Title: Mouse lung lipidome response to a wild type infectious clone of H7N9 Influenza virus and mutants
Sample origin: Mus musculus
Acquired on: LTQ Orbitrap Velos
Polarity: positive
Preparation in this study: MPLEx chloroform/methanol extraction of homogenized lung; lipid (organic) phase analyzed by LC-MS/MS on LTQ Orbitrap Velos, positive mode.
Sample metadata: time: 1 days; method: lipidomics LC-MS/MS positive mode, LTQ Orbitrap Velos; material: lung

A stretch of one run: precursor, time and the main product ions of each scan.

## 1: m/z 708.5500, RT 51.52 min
# <15%
125.000,186.078
# 15-50%
185.077
# >50%
184.073

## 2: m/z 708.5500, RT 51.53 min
# 15-50%
185.034,186.035
# >50%
184.028

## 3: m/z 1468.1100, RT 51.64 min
# <15%
125.000,186.078
# 15-50%
185.077
# >50%
184.073

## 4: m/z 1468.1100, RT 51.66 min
# <15%
746.605,747.628,748.596,749.618,750.684,916.753,917.806,918.707,919.646,1409.177
# 15-50%
732.598,736.598
# >50%
733.648,734.622,735.609

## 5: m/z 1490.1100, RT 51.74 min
# <15%
706.546,708.695,733.605,746.634,756.669,757.713,782.729,784.701,796.821,797.715,798.810,915.757,941.739,1431.198
# 15-50%
707.635,772.741,783.670
# >50%
732.623,758.649

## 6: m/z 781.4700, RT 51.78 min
# <15%
597.554,723.449,763.627
# 15-50%
183.980,598.559,721.517
# >50%
722.514

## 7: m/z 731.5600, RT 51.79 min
# <15%
185.078,291.211,427.198,477.092,494.446,511.397,526.504,535.530,547.284,548.606,551.505,598.474,603.169,607.513,610.349,633.587,671.685,674.670,713.510
# 15-50%
672.578
# >50%
184.073

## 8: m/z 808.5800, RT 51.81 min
# <15%
186.033,747.583,748.566,749.552
# 15-50%
185.018
# >50%
184.025

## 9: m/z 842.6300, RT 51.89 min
# <15%
184.043,476.405,655.637,659.520,701.638,782.599,783.623,824.504,825.678
# 15-50%
656.623
# >50%
657.651,784.639

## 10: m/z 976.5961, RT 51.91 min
# <15%
342.045,353.091,493.454,549.590,649.612,698.711,704.686,735.160,758.516,782.676,792.792,830.710,887.623,899.041,968.297
# 15-50%
732.669,742.630,791.821,913.702,916.837,941.601
# >50%
958.755

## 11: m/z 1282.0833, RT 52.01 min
# 15-50%
414.437,573.379,601.132,617.414,699.388,701.041,732.731,773.290,804.870,805.778,832.953,845.888,1030.059,1077.812,1109.959,1171.407,1203.081,1222.788,1262.258,1264.062
# >50%
801.119,1265.109

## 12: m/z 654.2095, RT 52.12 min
# 15-50%
185.008,311.229,341.285,371.278,387.170,397.395,496.538,577.023,579.718,591.602,595.390,598.452,608.492,637.320,638.273
# >50%
183.978,237.062,388.262,594.333,609.380,635.656,636.503

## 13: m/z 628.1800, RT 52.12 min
# <15%
311.099,313.094,355.069,357.067
# 15-50%
238.080,239.076
# >50%
237.079

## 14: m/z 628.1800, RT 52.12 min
# <15%
207.082,311.056,312.066,313.058,341.280,342.322,357.026,579.075,609.662,610.963
# 15-50%
238.000
# >50%
237.022,239.031

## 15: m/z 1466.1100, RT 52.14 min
# <15%
746.632,748.697,759.696,915.646,916.691,917.631,1407.181
# 15-50%
747.626
# >50%
732.601,733.606,734.602

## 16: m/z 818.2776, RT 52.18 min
# <15%
184.071,266.977,297.103,341.088,415.113,504.045,519.177,633.719,676.608,677.635,725.211,800.659
# 15-50%
281.020,355.073,371.103,445.200,755.222
# >50%
429.105,503.108,741.069

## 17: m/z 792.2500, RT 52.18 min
# <15%
184.011,281.073,283.036,355.048,357.106,371.109,373.097,429.141,430.114,445.137,447.108,521.116,606.624,649.604
# 15-50%
431.110,503.102,504.113,505.098,757.176
# >50%
650.615,651.552,743.031

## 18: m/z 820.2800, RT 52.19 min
# <15%
343.156,372.146
# 15-50%
281.101,282.084,283.075,355.113,357.145,371.136,373.097,429.150,430.108,431.109,446.223,447.126,503.142,504.162,521.172,742.526,757.317
# >50%
505.140,743.282,761.522

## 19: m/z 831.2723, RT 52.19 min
# <15%
104.107,185.077,476.312,625.519,626.518,770.500,771.494
# 15-50%
146.982,647.499,648.503
# >50%
184.073

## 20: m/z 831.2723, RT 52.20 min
# <15%
184.017,478.366,574.280,648.561,770.829,812.638,813.658
# 15-50%
647.513
# >50%
771.571,772.601

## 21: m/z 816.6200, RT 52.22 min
# <15%
185.022,629.701,630.800,632.286,676.614,756.599,757.606,798.557
# 15-50%
184.059,758.647
# >50%
631.634,675.610

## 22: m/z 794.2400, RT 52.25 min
# <15%
92.079,112.861,121.022,122.162,185.077,210.164,237.076,239.074,301.058,355.073,357.067,358.069,359.050,360.025,361.026,361.336,435.219,563.284,766.390
# >50%
184.073

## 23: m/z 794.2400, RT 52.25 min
# <15%
184.028,281.103,283.099,357.087,373.060,430.191,431.086,432.079,433.086,446.368,447.117,448.147,449.170,504.115,652.576,729.189,743.579
# 15-50%
505.095,506.097,507.114,759.185
# >50%
745.094

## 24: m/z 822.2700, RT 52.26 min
# <15%
374.165,449.142
# 15-50%
184.061,281.107,282.083,283.111,357.103,373.084,431.179,432.107,433.172,447.241,504.167,506.136,605.675,763.489,804.667
# >50%
505.191,507.199,745.128,759.210,762.531

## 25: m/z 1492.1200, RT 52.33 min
# <15%
746.664,747.600,748.620,761.604,772.591,773.657,774.695,915.889,916.675,917.702,941.674,942.680,943.618,1433.291
# >50%
732.601,733.616,734.601,758.625,759.604,760.604

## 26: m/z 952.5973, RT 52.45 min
# 15-50%
354.140,354.987,468.333,560.281,568.449,629.439,636.482,646.469,696.351,703.211,716.403,758.712,761.908,766.493,782.862,854.390,858.765,935.707
# >50%
353.087,702.442,920.633,934.743

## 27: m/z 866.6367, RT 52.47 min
# <15%
184.028,562.374,622.731,650.521,683.455,690.563,725.591,754.653,782.788,784.546,790.760,792.674,803.900,807.547,831.724,849.430,857.435
# 15-50%
781.646,806.595,808.666,848.547
# >50%
681.587

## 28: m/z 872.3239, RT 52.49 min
# <15%
478.429,479.484,502.361,503.381,575.643,611.628,774.606,780.531,782.708,796.629,838.718
# 15-50%
612.677,615.304,616.399,811.563,813.568,853.719,855.638
# >50%
184.017,687.558,812.619,854.645

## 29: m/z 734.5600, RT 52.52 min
# <15%
185.997
# 15-50%
185.011
# >50%
184.004

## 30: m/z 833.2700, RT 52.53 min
# <15%
185.049,355.069,356.041,472.409,473.441,550.457,552.445,553.203,594.446,627.779,647.573,648.531,649.498,650.578,732.811,772.515,814.723,815.708
# 15-50%
774.638
# >50%
184.003,773.542
